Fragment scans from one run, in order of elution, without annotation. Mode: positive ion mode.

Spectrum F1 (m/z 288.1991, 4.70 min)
130.065  0.9, 144.045  1.4, 146.061  1.5, 147.069  2.3, 158.061  3.1, 159.070  35.1, 160.072  3.1, 162.056  7.8, 172.077  7.6, 173.082  1.6, 175.064  15.7, 176.069  2.7, 184.076  0.9, 186.088  9.0, 187.092  1.5, 188.071  4.6, 189.079  0.8, 200.106  1.2, 214.121  1.2, 270.188  1.6, 286.184  5.6, 288.200  100.0

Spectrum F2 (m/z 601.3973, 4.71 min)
135.042  2.2, 159.070  4.5, 172.082  2.5, 184.091  2.6, 188.064  3.6, 198.085  2.4, 200.113  2.1, 210.016  2.6, 230.123  2.4, 288.195  96.7, 289.207  13.2, 296.218  2.8, 298.211  2.5, 312.195  14.5, 313.211  2.0, 314.211  100.0, 315.215  29.0, 372.031  2.4, 389.127  3.3, 395.148  2.2, 437.214  2.3, 461.958  2.6

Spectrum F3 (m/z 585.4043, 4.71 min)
159.070  6.5, 160.066  2.0, 172.072  2.5, 175.046  2.6, 186.091  2.5, 189.079  3.3, 272.263  2.2, 284.202  2.3, 286.181  5.0, 287.100  2.4, 288.197  57.5, 289.193  9.9, 296.201  34.1, 297.206  4.7, 298.216  100.0, 299.219  12.9, 300.199  9.8, 301.201  4.6, 307.082  3.8, 314.225  7.5, 346.316  4.6, 583.210  2.5

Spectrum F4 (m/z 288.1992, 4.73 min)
130.066  1.1, 144.046  0.9, 146.060  1.4, 147.068  2.4, 158.061  2.5, 159.069  33.0, 160.071  2.3, 162.056  8.4, 163.057  0.7, 172.076  6.2, 173.082  1.2, 175.064  15.4, 176.069  2.8, 186.086  8.4, 187.088  0.9, 188.072  4.1, 189.075  1.1, 200.104  1.4, 214.122  1.3, 270.187  2.0, 286.184  5.6, 288.200  100.0

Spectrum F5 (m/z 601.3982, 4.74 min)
132.050  2.3, 159.072  2.0, 161.084  2.0, 162.056  2.0, 172.062  2.4, 175.063  2.1, 184.079  3.7, 191.224  2.0, 198.086  2.0, 216.104  2.2, 288.196  67.6, 289.204  12.3, 291.762  2.0, 298.216  1.9, 312.199  8.6, 314.069  2.2, 314.211  100.0, 315.216  23.8, 316.225  2.8, 391.179  2.0, 403.183  2.0, 495.678  2.2

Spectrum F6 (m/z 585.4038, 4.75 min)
159.068  5.5, 210.117  1.5, 257.113  1.5, 285.202  2.1, 286.208  1.7, 288.196  48.5, 288.822  1.5, 289.198  7.1, 296.200  27.0, 297.209  7.3, 298.218  100.0, 298.353  1.7, 299.219  14.4, 300.204  6.7, 301.199  2.1, 302.208  1.6, 314.213  4.1, 315.233  1.7, 325.730  1.7, 441.248  1.8, 487.763  2.4, 583.326  1.7

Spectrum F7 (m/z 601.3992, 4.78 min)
159.064  2.9, 184.080  4.4, 185.086  1.7, 188.067  1.9, 198.094  2.6, 210.098  2.2, 224.071  1.7, 226.127  1.9, 286.174  4.3, 287.199  1.7, 288.197  42.8, 289.197  10.2, 296.195  5.6, 299.213  2.0, 310.217  2.1, 312.192  7.3, 313.197  5.0, 314.211  100.0, 315.215  27.3, 316.182  1.8, 451.848  2.0, 574.737  2.3

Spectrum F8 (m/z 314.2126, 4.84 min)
146.059  8.9, 158.061  4.3, 159.068  34.6, 160.074  7.9, 162.054  7.9, 172.076  24.3, 174.055  10.6, 175.064  21.2, 176.069  8.4, 184.076  18.6, 185.082  5.6, 186.088  6.2, 188.072  12.5, 189.079  4.2, 198.092  10.0, 202.091  4.0, 210.091  3.7, 212.104  5.3, 216.101  5.0, 296.201  7.5, 312.220  4.9, 314.213  100.0

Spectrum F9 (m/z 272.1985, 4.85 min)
109.099  7.2, 130.066  7.7, 146.064  5.6, 147.058  6.2, 154.067  3.9, 159.068  24.6, 161.070  6.0, 172.077  15.9, 173.075  3.7, 175.066  11.4, 183.063  5.0, 184.074  40.2, 185.085  10.8, 186.064  21.9, 188.072  5.0, 212.108  5.4, 232.070  7.9, 244.167  6.0, 264.888  3.9, 270.187  52.8, 272.200  100.0

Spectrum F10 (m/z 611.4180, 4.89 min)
174.061  6.6, 180.074  6.4, 186.085  5.2, 225.132  5.9, 254.239  8.7, 260.178  5.0, 286.203  4.7, 296.192  26.5, 298.216  100.0, 299.221  8.3, 300.216  5.2, 301.157  9.2, 302.218  7.3, 312.200  12.5, 314.209  48.2, 315.213  12.1, 326.202  7.6, 327.262  6.9, 421.236  6.4, 519.225  5.7, 561.308  4.5, 609.319  7.1

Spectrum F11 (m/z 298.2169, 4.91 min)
145.053  3.2, 146.065  4.2, 159.069  50.0, 160.071  5.2, 162.056  2.9, 168.083  3.8, 172.078  25.7, 173.083  7.8, 175.065  2.8, 183.067  4.2, 184.077  15.4, 185.084  10.8, 186.092  4.2, 197.079  3.2, 198.094  4.0, 200.104  4.4, 210.092  11.4, 211.100  3.3, 213.112  3.0, 224.111  4.4, 296.203  24.2, 298.218  100.0

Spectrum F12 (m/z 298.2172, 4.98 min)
144.043  1.0, 158.056  2.3, 159.068  24.7, 160.072  5.2, 168.084  4.8, 172.076  20.3, 173.081  4.0, 183.073  3.1, 184.075  29.2, 185.082  17.3, 186.091  10.8, 198.090  3.8, 199.097  1.3, 200.100  1.9, 210.094  1.9, 211.096  1.0, 212.107  1.2, 214.122  2.0, 228.137  1.0, 229.147  1.0, 296.201  5.2, 298.218  100.0

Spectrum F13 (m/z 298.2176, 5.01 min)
130.066  1.6, 145.056  1.1, 158.058  1.7, 159.069  26.4, 160.073  2.9, 168.082  5.1, 172.076  26.1, 173.080  4.6, 183.072  1.1, 184.076  34.4, 185.084  15.1, 186.090  6.8, 187.098  1.2, 196.076  0.9, 198.090  3.7, 199.101  1.6, 200.104  1.2, 210.090  2.8, 211.092  1.1, 212.109  1.4, 296.202  3.8, 298.219  100.0

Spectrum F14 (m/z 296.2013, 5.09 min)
130.066  2.9, 158.064  3.6, 159.068  40.9, 160.074  8.2, 161.092  3.3, 168.077  17.7, 169.085  5.2, 170.054  4.7, 172.075  33.8, 173.084  8.1, 183.067  3.2, 184.076  100.0, 185.084  66.7, 186.089  10.2, 186.215  2.7, 195.175  3.3, 198.098  6.9, 199.094  9.2, 210.094  3.8, 211.087  3.9, 212.103  3.3, 296.199  16.2

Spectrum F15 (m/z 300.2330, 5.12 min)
145.057  0.9, 156.083  0.9, 158.057  1.6, 159.069  24.5, 160.072  2.6, 162.059  0.6, 163.064  0.6, 168.080  3.4, 172.075  18.3, 173.081  4.6, 174.093  1.3, 175.062  1.0, 184.076  23.2, 185.083  16.7, 186.089  6.9, 188.078  0.6, 198.093  3.3, 199.092  1.0, 200.097  0.7, 214.122  0.7, 298.218  57.8, 300.233  100.0

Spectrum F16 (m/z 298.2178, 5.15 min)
120.047  0.6, 130.066  0.8, 158.063  1.0, 159.070  24.5, 160.070  1.8, 161.081  0.6, 168.081  5.1, 169.083  0.8, 172.077  15.5, 173.085  4.7, 183.066  0.6, 184.076  39.3, 185.083  22.3, 186.089  6.0, 188.073  0.6, 198.091  5.3, 199.105  0.6, 200.100  0.7, 212.116  1.1, 214.114  0.8, 228.135  0.6, 298.218  100.0

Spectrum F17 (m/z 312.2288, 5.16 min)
130.061  8.2, 146.061  17.5, 147.066  9.8, 159.069  56.5, 160.074  11.0, 162.059  15.5, 172.078  30.5, 174.055  14.5, 175.063  68.5, 176.066  14.0, 183.069  13.8, 184.075  36.8, 185.083  7.7, 188.071  24.7, 189.074  9.9, 196.075  7.5, 198.095  28.1, 202.086  11.0, 212.107  19.6, 296.203  7.8, 310.219  22.1, 312.232  100.0

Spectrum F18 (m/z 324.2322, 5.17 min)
95.087  3.3, 120.047  4.2, 144.046  3.5, 145.049  3.7, 159.072  10.9, 160.076  8.6, 169.085  3.7, 172.075  50.4, 173.082  11.3, 180.091  3.8, 183.070  7.3, 184.073  27.0, 185.082  5.0, 186.091  11.6, 187.102  5.2, 190.032  7.0, 198.092  25.1, 199.098  7.1, 200.099  5.9, 212.108  4.2, 214.124  3.8, 324.232  100.0

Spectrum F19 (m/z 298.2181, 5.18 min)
130.068  0.6, 145.055  0.9, 146.059  1.3, 158.063  1.4, 159.069  31.5, 160.071  3.1, 168.082  5.1, 169.091  0.5, 170.056  0.5, 172.077  23.3, 173.083  3.8, 184.077  36.3, 185.083  19.2, 186.092  9.1, 187.096  1.6, 198.093  3.4, 199.094  1.1, 212.108  0.5, 213.115  0.6, 214.124  1.0, 228.139  0.5, 298.219  100.0

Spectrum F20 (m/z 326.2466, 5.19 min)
130.069  2.8, 158.062  2.7, 159.068  34.3, 160.076  6.3, 168.083  2.3, 172.076  40.9, 173.082  4.4, 183.070  5.2, 184.074  15.8, 185.083  3.5, 186.088  5.9, 190.031  3.5, 198.094  17.6, 199.098  3.9, 212.106  4.0, 213.109  2.3, 214.121  3.2, 224.105  2.8, 225.115  7.0, 310.231  2.6, 324.234  52.1, 326.248  100.0

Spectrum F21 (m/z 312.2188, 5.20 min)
146.059  39.0, 147.066  17.6, 156.076  12.5, 159.068  51.1, 160.075  20.7, 162.050  11.7, 172.077  38.1, 173.078  22.0, 174.055  41.6, 175.066  71.8, 176.072  13.2, 183.068  15.0, 184.077  55.3, 186.063  13.5, 188.071  94.7, 189.077  10.6, 198.090  100.0, 199.087  12.1, 202.087  22.5, 210.099  15.6, 268.165  9.9, 310.221  16.1

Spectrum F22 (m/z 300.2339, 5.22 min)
145.051  0.6, 158.059  1.3, 159.069  27.1, 160.073  4.1, 168.081  2.3, 172.076  19.0, 173.080  5.4, 174.083  0.6, 184.077  21.4, 185.084  12.6, 186.091  5.7, 198.091  2.3, 199.096  0.6, 200.107  1.0, 212.107  0.6, 214.119  0.6, 298.217  44.5, 300.235  100.0

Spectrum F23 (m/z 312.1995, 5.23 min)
146.060  47.7, 147.065  24.2, 156.083  19.9, 158.058  33.1, 159.068  72.9, 162.056  30.2, 172.077  61.2, 174.058  33.1, 175.061  96.4, 176.068  40.6, 183.068  20.3, 184.075  100.0, 186.057  23.5, 188.068  96.8, 189.077  31.7, 198.092  90.0, 201.077  29.5, 202.081  24.9, 212.108  27.4, 245.104  31.0, 254.153  20.3, 312.199  46.3

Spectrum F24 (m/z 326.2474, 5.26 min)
146.051  3.3, 159.066  16.3, 160.073  6.6, 168.081  2.6, 172.076  36.2, 173.083  7.7, 175.063  3.9, 182.094  2.3, 183.063  6.2, 184.074  16.9, 185.084  5.1, 186.092  8.2, 188.071  3.8, 190.037  4.7, 198.093  16.1, 199.099  3.6, 214.122  3.2, 216.100  2.0, 224.111  4.3, 254.158  2.0, 324.233  46.6, 326.248  100.0

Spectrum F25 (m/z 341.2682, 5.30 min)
158.064  22.0, 159.067  100.0, 160.078  11.1, 162.055  45.9, 172.075  49.6, 174.061  11.6, 175.060  13.1, 183.070  14.3, 184.075  27.7, 185.083  20.0, 186.088  17.0, 196.072  25.2, 197.078  15.3, 198.095  24.9, 200.102  23.7, 212.106  10.9, 225.117  10.4, 230.123  10.9, 238.118  16.5, 242.144  12.3, 250.119  13.1, 322.225  11.1

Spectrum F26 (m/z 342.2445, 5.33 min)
159.070  48.6, 160.073  16.5, 162.060  6.2, 172.074  13.4, 173.078  5.7, 174.059  6.2, 175.065  8.9, 176.073  8.9, 177.075  5.2, 183.076  6.0, 184.070  17.3, 186.066  9.6, 188.071  10.6, 196.073  15.1, 198.092  12.0, 200.107  4.7, 216.100  8.3, 228.132  8.3, 244.136  8.3, 324.233  11.8, 340.229  27.8, 342.243  100.0

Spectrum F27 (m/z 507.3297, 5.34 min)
71.054  5.4, 83.088  10.0, 85.097  5.4, 93.072  6.3, 95.083  11.4, 97.066  5.8, 98.069  4.7, 107.087  5.8, 108.083  4.4, 111.086  6.8, 115.091  4.4, 135.115  46.5, 136.120  9.4, 153.128  100.0, 154.129  22.2, 171.139  53.9, 173.153  5.1, 189.154  4.7, 199.176  7.2, 240.130  4.7, 260.106  4.4, 507.328  26.9

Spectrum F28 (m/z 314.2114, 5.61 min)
86.099  9.3, 104.053  8.5, 117.069  7.0, 120.039  7.3, 145.045  7.8, 146.062  13.6, 158.056  7.8, 168.108  7.5, 172.075  13.3, 175.062  41.2, 176.063  8.0, 184.070  18.1, 185.077  12.6, 186.055  27.9, 188.073  38.5, 190.079  7.5, 200.070  8.0, 201.069  7.0, 202.085  22.9, 214.086  7.3, 279.802  7.3, 314.211  100.0

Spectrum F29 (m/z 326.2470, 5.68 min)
89.022  4.4, 120.039  5.1, 130.066  5.1, 146.029  10.4, 160.076  7.4, 172.076  17.0, 173.061  3.8, 174.035  4.2, 175.062  4.6, 177.160  4.9, 184.075  24.2, 185.086  15.4, 186.089  8.3, 186.224  4.6, 190.030  15.1, 192.012  3.6, 198.091  8.1, 199.077  3.6, 222.109  4.5, 289.090  4.5, 324.238  6.0, 326.246  100.0

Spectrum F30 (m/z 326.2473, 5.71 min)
120.046  5.1, 134.997  4.7, 144.045  5.5, 146.023  14.2, 159.071  20.4, 160.074  7.5, 168.083  5.3, 172.070  29.7, 173.077  8.0, 177.041  6.7, 178.035  5.8, 184.073  51.9, 185.080  6.0, 186.095  13.3, 190.026  12.9, 192.035  6.7, 198.087  4.7, 203.053  6.9, 231.090  4.7, 255.118  4.7, 324.224  4.9, 326.244  100.0

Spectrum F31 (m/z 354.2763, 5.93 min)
152.017  4.2, 159.069  24.0, 160.078  4.2, 162.056  3.8, 172.078  28.0, 173.082  8.2, 181.085  6.4, 186.085  10.8, 187.095  4.4, 211.088  7.6, 230.171  6.4, 272.189  6.0, 336.330  3.8, 352.259  14.6, 354.278  100.0

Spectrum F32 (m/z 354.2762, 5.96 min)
105.044  8.1, 147.052  8.4, 159.070  16.3, 160.066  5.2, 172.076  14.6, 173.078  6.7, 185.078  5.9, 187.112  7.2, 198.089  6.7, 257.174  4.7, 276.931  4.9, 284.202  4.9, 298.199  4.7, 314.260  7.4, 352.261  20.3, 354.279  100.0

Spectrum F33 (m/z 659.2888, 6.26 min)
315.222  6.6, 391.154  4.3, 392.202  12.1, 398.259  5.7, 639.307  5.7, 659.292  100.0

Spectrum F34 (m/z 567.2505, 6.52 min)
125.092  10.4, 151.130  9.3, 161.829  8.8, 177.160  8.2, 181.153  11.4, 185.156  9.0, 205.194  8.5, 210.191  8.8, 247.249  10.9, 265.254  31.1, 284.299  26.1, 285.295  13.0, 286.180  9.3, 294.063  100.0, 295.062  41.7, 296.068  8.2, 296.188  10.1, 353.397  8.5, 362.356  9.0, 369.342  8.5, 396.213  8.2, 567.246  31.4

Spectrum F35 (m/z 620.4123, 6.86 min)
162.080  6.9, 188.098  8.8, 215.163  10.1, 260.169  6.7, 261.165  7.7, 285.190  10.4, 353.121  7.2, 419.235  8.5, 438.252  7.2, 464.302  5.3, 617.470  7.2, 620.409  100.0

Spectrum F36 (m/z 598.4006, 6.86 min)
173.136  9.8, 175.062  21.2, 199.067  9.4, 230.122  8.8, 244.127  11.7, 268.165  12.1, 270.183  30.9, 286.183  27.7, 296.198  13.4, 312.206  10.7, 314.209  9.4, 315.220  10.7, 338.202  13.4, 364.105  10.1, 393.387  10.1, 441.317  9.4, 452.240  8.8, 504.500  8.5, 511.093  9.8, 511.958  10.7, 596.288  15.0, 598.402  100.0

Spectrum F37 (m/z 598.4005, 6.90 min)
186.058  6.9, 202.092  7.2, 210.015  6.7, 211.075  7.4, 243.162  7.2, 270.183  7.4, 286.176  13.3, 288.201  15.8, 296.210  9.4, 303.172  8.9, 312.217  7.7, 313.097  7.9, 314.213  24.4, 315.221  8.1, 316.274  8.4, 330.208  7.2, 380.138  8.1, 417.210  8.9, 420.227  6.9, 455.227  9.1, 596.306  12.6, 598.397  100.0

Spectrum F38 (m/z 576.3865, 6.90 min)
157.080  7.9, 173.077  6.2, 175.062  12.9, 261.165  7.7, 262.166  11.2, 286.178  13.1, 287.185  7.2, 288.197  11.9, 304.172  6.9, 314.196  9.9, 376.827  7.9, 394.298  6.7, 419.222  12.9, 445.192  6.2, 450.831  6.7, 515.222  6.0, 531.407  6.9, 534.320  6.0, 537.309  25.3, 538.360  6.2, 539.327  7.4, 576.378  100.0

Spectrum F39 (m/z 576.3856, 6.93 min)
89.058  2.9, 144.076  3.4, 176.144  2.6, 177.118  3.4, 178.018  2.9, 180.057  2.8, 185.103  3.1, 261.104  3.1, 272.283  3.4, 277.185  3.4, 286.171  3.8, 288.206  3.2, 298.188  3.4, 347.229  2.9, 413.267  4.1, 419.236  2.7, 425.221  3.5, 440.231  4.1, 530.336  2.9, 537.304  6.2, 573.408  3.4, 576.388  100.0

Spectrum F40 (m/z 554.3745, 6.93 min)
127.153  7.5, 139.108  8.0, 172.081  8.6, 199.140  12.4, 200.094  9.2, 210.080  6.9, 212.108  9.2, 225.093  8.6, 229.156  7.5, 270.184  24.4, 271.190  9.2, 286.189  12.1, 299.334  8.9, 340.319  13.5, 355.353  6.6, 380.296  11.2, 475.217  8.6, 550.642  14.1, 551.365  7.5, 551.626  34.8, 552.409  8.3, 554.373  100.0

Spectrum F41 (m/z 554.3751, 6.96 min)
85.097  5.4, 124.081  5.6, 133.086  4.6, 139.116  4.4, 177.118  5.0, 204.063  4.4, 226.175  4.7, 270.187  11.3, 272.194  9.4, 283.267  5.6, 286.180  17.2, 288.216  4.4, 296.204  4.9, 313.684  4.9, 340.318  6.0, 393.325  4.7, 426.234  5.6, 550.615  10.1, 551.335  4.6, 551.630  10.9, 552.627  7.6, 554.374  100.0

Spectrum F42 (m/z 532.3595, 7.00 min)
130.066  5.9, 175.070  4.1, 229.146  5.9, 241.128  7.3, 256.172  5.1, 271.179  4.9, 272.208  9.2, 273.208  4.1, 274.136  6.9, 276.166  3.3, 286.202  5.1, 295.168  5.7, 329.143  4.3, 329.244  5.5, 415.679  4.7, 487.310  4.1, 493.209  4.5, 511.308  6.1, 529.376  7.1, 530.437  5.5, 532.357  100.0

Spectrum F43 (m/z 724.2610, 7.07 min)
279.112  6.1, 333.035  7.0, 359.045  7.8, 361.046  4.0, 381.068  3.8, 399.072  8.9, 401.086  3.0, 413.271  3.1, 415.109  6.1, 416.111  6.5, 417.102  8.1, 433.113  3.1, 627.174  3.5, 667.200  14.5, 668.209  3.3, 669.201  4.2, 683.233  100.0, 684.235  30.7, 685.230  39.1, 686.231  7.0, 687.222  3.1, 721.345  5.8

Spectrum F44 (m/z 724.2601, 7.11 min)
226.942  4.6, 260.156  5.4, 285.201  4.7, 288.201  5.9, 330.200  5.2, 333.032  6.0, 349.092  5.1, 399.077  9.7, 401.075  4.8, 415.096  8.5, 417.094  5.9, 431.089  4.7, 433.123  6.1, 488.338  4.7, 549.211  5.0, 627.176  5.6, 667.195  12.4, 669.200  13.3, 683.230  100.0, 684.233  26.5, 685.227  47.3, 686.228  19.7

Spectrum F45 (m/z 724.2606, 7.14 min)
241.196  3.3, 260.159  4.5, 286.175  3.0, 287.185  2.9, 293.004  3.3, 333.030  3.1, 349.060  4.6, 359.048  4.3, 415.111  7.8, 433.124  4.1, 449.116  4.3, 479.044  3.9, 611.133  3.9, 627.154  4.6, 667.204  13.5, 668.208  6.4, 669.189  8.7, 683.232  100.0, 684.230  27.8, 685.230  33.7, 686.231  10.4, 702.236  3.0

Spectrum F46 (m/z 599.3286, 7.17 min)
175.062  1.2, 213.121  1.5, 235.100  1.1, 258.152  1.4, 259.149  1.8, 260.166  37.6, 261.168  11.9, 286.186  5.4, 288.206  1.6, 311.306  1.0, 312.187  1.1, 314.203  1.3, 315.210  1.2, 342.247  1.0, 439.215  1.2, 441.221  1.2, 492.221  1.0, 579.345  1.0, 581.384  1.9, 597.349  1.2, 597.793  1.1, 599.325  100.0

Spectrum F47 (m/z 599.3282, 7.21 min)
83.080  1.0, 174.052  0.6, 190.933  0.6, 202.083  0.7, 249.112  0.7, 258.140  0.7, 260.165  33.3, 261.170  5.3, 262.169  1.3, 273.093  0.9, 285.169  0.6, 286.183  3.4, 299.234  0.7, 317.227  0.6, 327.077  0.7, 334.205  0.6, 509.265  0.7, 511.180  0.9, 524.743  0.9, 562.485  0.6, 577.046  0.9, 599.326  100.0

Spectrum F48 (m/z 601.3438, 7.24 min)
122.101  1.5, 136.073  1.1, 189.079  0.9, 209.074  1.4, 222.994  1.2, 260.164  1.9, 261.166  1.0, 269.168  1.6, 270.194  1.2, 286.178  1.8, 287.180  0.9, 309.128  1.2, 312.221  1.1, 314.216  1.1, 330.927  0.9, 332.099  1.1, 499.416  0.9, 529.705  1.7, 598.404  1.2, 599.184  1.0, 599.326  5.6, 601.342  100.0

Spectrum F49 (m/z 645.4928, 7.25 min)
130.161  6.7, 154.059  6.7, 260.166  17.0, 261.166  8.6, 276.157  5.3, 312.184  9.5, 312.736  13.1, 330.233  10.3, 337.324  10.9, 439.147  8.1, 505.259  7.8, 559.376  5.6, 588.927  7.5, 601.342  100.0, 602.348  71.0, 603.344  27.0, 604.450  6.4, 619.350  6.4, 642.924  6.4, 643.292  5.9, 643.473  10.3, 645.493  53.5

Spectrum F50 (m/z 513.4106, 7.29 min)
143.018  6.3, 256.172  5.6, 412.358  4.9, 459.301  6.6, 510.227  5.4, 513.408  100.0

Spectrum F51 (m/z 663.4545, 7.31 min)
170.097  2.6, 209.249  2.7, 251.047  2.6, 307.115  4.7, 327.073  7.5, 329.086  3.1, 383.140  37.4, 384.142  9.3, 439.200  47.1, 440.211  13.3, 466.006  3.9, 495.263  100.0, 496.266  33.4, 551.324  79.9, 552.335  19.5, 553.326  5.8, 579.344  3.2, 607.389  26.1, 608.387  11.0, 609.401  3.2, 612.184  2.7, 663.445  4.7

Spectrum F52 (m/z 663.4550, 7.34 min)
147.117  2.5, 251.048  2.8, 307.110  3.4, 327.076  6.8, 363.161  1.8, 364.160  1.9, 383.142  46.1, 384.141  6.4, 439.204  57.5, 440.203  15.5, 495.265  100.0, 496.267  25.0, 497.278  4.2, 522.906  2.3, 551.328  63.0, 552.336  16.9, 553.328  2.6, 557.976  2.3, 607.388  21.2, 608.386  18.5, 609.399  3.6, 663.446  4.7

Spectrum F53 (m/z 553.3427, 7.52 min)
252.059  8.1, 258.126  12.0, 260.172  36.0, 261.160  7.1, 272.210  6.8, 274.127  9.1, 287.187  7.8, 288.197  8.8, 298.347  15.9, 369.196  6.2, 441.189  9.7, 486.216  6.5, 497.282  41.6, 498.271  22.4, 499.265  5.5, 515.441  6.8, 550.627  100.0, 551.440  17.9, 551.624  69.1, 551.813  5.2

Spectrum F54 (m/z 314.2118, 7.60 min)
122.059  8.6, 122.962  8.4, 146.060  9.5, 147.067  7.2, 161.083  5.9, 165.162  11.1, 172.072  13.1, 174.051  7.5, 175.063  12.8, 184.072  6.4, 188.071  9.2, 200.107  14.5, 201.069  5.9, 202.084  17.8, 216.099  7.5, 226.083  6.4, 230.122  7.8, 231.128  8.1, 258.176  5.9, 312.356  14.5, 314.213  100.0

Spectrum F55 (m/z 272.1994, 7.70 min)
158.056  7.1, 159.066  14.4, 160.066  4.6, 168.087  7.8, 172.077  26.8, 173.086  4.8, 181.127  4.6, 184.073  16.0, 185.082  16.0, 186.098  5.0, 187.065  13.0, 270.186  24.5, 272.199  100.0

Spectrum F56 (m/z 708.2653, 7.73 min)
299.028  9.0, 317.036  9.0, 333.042  4.8, 335.064  2.9, 383.082  13.5, 385.078  6.7, 415.104  3.7, 433.119  7.3, 435.117  3.9, 445.040  3.3, 595.145  3.7, 611.169  4.6, 651.208  17.6, 652.212  4.3, 653.215  4.8, 667.239  100.0, 667.728  5.6, 668.245  33.1, 669.235  50.7, 669.723  2.8, 670.240  10.1, 685.259  5.2

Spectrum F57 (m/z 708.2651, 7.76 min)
299.028  8.0, 315.057  4.2, 317.037  6.1, 333.062  10.8, 383.084  12.9, 399.081  7.5, 405.004  3.7, 415.111  8.4, 433.120  9.7, 477.160  3.7, 611.172  5.2, 637.188  3.3, 651.210  23.6, 652.212  6.7, 653.200  12.5, 667.241  100.0, 668.245  44.4, 669.234  42.9, 670.237  10.5, 671.219  6.3, 685.259  5.5, 708.261  4.7

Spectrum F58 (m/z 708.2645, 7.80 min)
226.967  9.9, 260.164  12.5, 279.116  8.7, 288.213  9.0, 333.035  38.8, 383.093  11.7, 433.112  13.4, 439.188  10.5, 477.137  9.9, 556.116  11.4, 594.246  10.8, 611.197  9.6, 612.170  10.2, 651.212  21.6, 667.235  100.0, 668.242  47.5, 669.238  46.4, 670.237  10.5, 671.226  16.6, 685.260  10.5, 686.263  12.0, 705.177  11.1

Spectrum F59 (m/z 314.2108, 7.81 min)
132.076  8.7, 146.049  6.7, 158.056  6.0, 162.048  9.5, 165.072  8.7, 172.073  9.2, 173.086  8.2, 175.063  36.8, 184.070  14.9, 186.056  14.4, 188.069  19.7, 189.079  5.7, 202.101  8.7, 210.089  6.5, 213.075  12.2, 242.120  6.7, 272.147  5.7, 297.155  8.2, 298.144  8.0, 312.187  8.2, 312.366  13.2, 314.213  100.0

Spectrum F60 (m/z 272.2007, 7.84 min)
120.046  7.3, 146.064  5.4, 159.070  32.4, 160.074  8.4, 161.103  6.4, 169.100  6.2, 172.076  19.3, 175.059  4.5, 183.070  4.5, 184.073  29.4, 185.086  36.3, 186.062  4.7, 198.097  5.2, 199.085  5.4, 200.107  4.7, 201.078  4.7, 204.053  5.8, 212.107  4.7, 217.112  5.4, 266.299  6.4, 270.188  25.3, 272.197  100.0

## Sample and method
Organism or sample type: Pseudomonas aeruginosa
MS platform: microTOF LC
Sample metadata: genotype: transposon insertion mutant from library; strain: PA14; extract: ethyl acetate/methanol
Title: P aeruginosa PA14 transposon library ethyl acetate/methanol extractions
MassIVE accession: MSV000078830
